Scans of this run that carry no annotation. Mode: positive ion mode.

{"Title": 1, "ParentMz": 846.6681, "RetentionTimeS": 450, "mzs": [184.074, 788.612, 846.661], "intensities": [11, 100, 18]}

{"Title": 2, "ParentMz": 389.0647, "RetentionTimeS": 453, "mzs": [116.968, 195.036, 371.055, 389.067], "intensities": [28, 100, 20, 6]}

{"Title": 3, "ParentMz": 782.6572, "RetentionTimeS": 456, "mzs": [184.073, 262.252, 577.515, 584.570, 599.496, 602.584, 620.595, 641.583, 723.509, 764.636], "intensities": [100, 23, 4, 10, 10, 44, 7, 7, 26, 83]}

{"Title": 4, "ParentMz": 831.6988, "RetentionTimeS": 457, "mzs": [184.073, 773.646, 831.690], "intensities": [31, 79, 100]}

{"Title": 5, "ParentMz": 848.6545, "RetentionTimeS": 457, "mzs": [184.073, 789.615, 790.615, 848.649], "intensities": [15, 2, 20, 100]}

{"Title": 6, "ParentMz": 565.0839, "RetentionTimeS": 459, "mzs": [195.035, 310.999, 329.007, 371.054, 565.078], "intensities": [23, 5, 13, 100, 9]}

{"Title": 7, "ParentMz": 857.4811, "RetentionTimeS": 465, "mzs": [184.073, 195.036, 799.664, 857.481], "intensities": [18, 11, 100, 22]}

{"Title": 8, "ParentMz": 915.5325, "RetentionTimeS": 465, "mzs": [195.035, 253.089, 721.505, 915.533], "intensities": [8, 26, 100, 8]}

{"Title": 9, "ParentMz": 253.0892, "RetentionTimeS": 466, "mzs": [59.063, 116.968, 134.979, 195.037, 253.091], "intensities": [42, 71, 5, 100, 11]}

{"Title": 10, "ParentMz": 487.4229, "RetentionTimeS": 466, "mzs": [146.875, 165.092, 219.138, 232.983, 250.997, 317.242, 324.905, 359.290, 427.013, 429.370, 429.411, 445.016, 487.419], "intensities": [6, 9, 6, 25, 5, 4, 5, 5, 51, 100, 6, 13, 8]}

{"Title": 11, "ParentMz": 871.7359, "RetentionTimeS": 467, "mzs": [184.073, 813.681, 871.736], "intensities": [18, 100, 12]}

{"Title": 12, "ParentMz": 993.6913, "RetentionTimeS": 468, "mzs": [184.074, 799.663, 813.691, 933.621], "intensities": [14, 100, 7, 19]}

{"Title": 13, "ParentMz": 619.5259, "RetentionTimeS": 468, "mzs": [337.265, 429.377, 527.484, 545.505, 601.518, 601.582, 619.520], "intensities": [8, 5, 9, 4, 80, 4, 100]}

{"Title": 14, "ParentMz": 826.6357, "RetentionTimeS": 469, "mzs": [184.073, 185.076, 264.266, 616.592, 628.600, 646.609, 767.551, 768.581, 808.661, 813.660, 813.691, 814.689, 815.684, 816.673], "intensities": [58, 8, 15, 5, 36, 47, 16, 38, 100, 4, 5, 7, 7, 5]}

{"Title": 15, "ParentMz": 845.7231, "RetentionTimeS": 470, "mzs": [184.073, 787.663, 845.718], "intensities": [20, 100, 13]}

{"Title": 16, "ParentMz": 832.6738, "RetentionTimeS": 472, "mzs": [184.073, 774.635], "intensities": [15, 100]}

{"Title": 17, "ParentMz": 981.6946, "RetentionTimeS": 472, "mzs": [184.074, 787.666, 981.690], "intensities": [15, 100, 22]}

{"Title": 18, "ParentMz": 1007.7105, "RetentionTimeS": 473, "mzs": [184.073, 813.682, 1007.711], "intensities": [12, 100, 20]}

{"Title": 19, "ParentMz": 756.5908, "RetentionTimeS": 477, "mzs": [184.074, 335.332, 337.273, 420.321, 460.273, 615.569, 754.166, 756.584], "intensities": [2, 3, 40, 22, 4, 12, 4, 100]}

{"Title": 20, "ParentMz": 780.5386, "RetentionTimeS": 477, "mzs": [184.073, 203.177, 269.235, 335.341, 361.275, 420.323, 484.278, 575.511, 597.479, 639.564, 639.592, 721.486, 722.596, 762.555], "intensities": [11, 6, 5, 6, 100, 77, 11, 5, 19, 33, 10, 17, 9, 6]}

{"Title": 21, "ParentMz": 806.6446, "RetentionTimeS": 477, "mzs": [184.073, 311.293, 361.275, 387.289, 420.323, 446.334, 623.494, 665.582, 747.494, 748.510, 748.613, 789.644, 803.985, 806.641], "intensities": [7, 1, 2, 1, 1, 2, 1, 3, 1, 1, 10, 1, 1, 100]}

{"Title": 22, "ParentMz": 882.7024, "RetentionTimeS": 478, "mzs": [184.073, 824.649, 882.700], "intensities": [11, 100, 15]}

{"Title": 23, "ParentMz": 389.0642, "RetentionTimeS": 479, "mzs": [116.968, 134.978, 195.036, 371.056, 389.068], "intensities": [27, 4, 100, 20, 6]}

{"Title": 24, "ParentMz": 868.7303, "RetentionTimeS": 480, "mzs": [184.074, 792.685, 810.600, 868.723], "intensities": [16, 5, 100, 45]}

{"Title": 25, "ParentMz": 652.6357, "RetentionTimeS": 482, "mzs": [59.063, 282.289, 337.276, 355.325, 576.579, 616.587, 617.500, 617.522, 617.552, 634.613, 652.632], "intensities": [10, 1, 2, 3, 3, 2, 7, 2, 5, 12, 100]}

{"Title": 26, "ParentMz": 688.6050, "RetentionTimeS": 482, "mzs": [313.275, 341.305, 387.310, 415.342, 579.535, 653.568, 671.577, 688.603], "intensities": [11, 12, 9, 8, 12, 100, 10, 35]}

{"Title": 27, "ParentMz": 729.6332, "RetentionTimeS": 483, "mzs": [59.062, 184.072, 575.722, 588.552, 614.543, 631.616, 669.437, 669.453, 669.485, 671.496, 671.525, 671.558, 727.269, 729.635], "intensities": [11, 4, 2, 2, 2, 2, 4, 2, 8, 11, 3, 3, 2, 100]}

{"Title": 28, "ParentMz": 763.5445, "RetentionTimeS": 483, "mzs": [116.969, 184.072, 185.078, 195.036], "intensities": [7, 42, 10, 100]}

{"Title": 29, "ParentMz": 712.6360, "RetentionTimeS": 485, "mzs": [341.302, 411.318, 411.346, 439.328, 467.384, 523.480, 677.607, 695.616, 712.644], "intensities": [16, 7, 22, 5, 6, 7, 100, 11, 28]}

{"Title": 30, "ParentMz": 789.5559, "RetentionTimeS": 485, "mzs": [184.073, 185.076, 195.035, 789.561], "intensities": [100, 10, 75, 23]}

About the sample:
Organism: Homo sapiens
Sample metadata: method: positive mode QTOF; clinical group: healthy control; material: fasted plasma
Data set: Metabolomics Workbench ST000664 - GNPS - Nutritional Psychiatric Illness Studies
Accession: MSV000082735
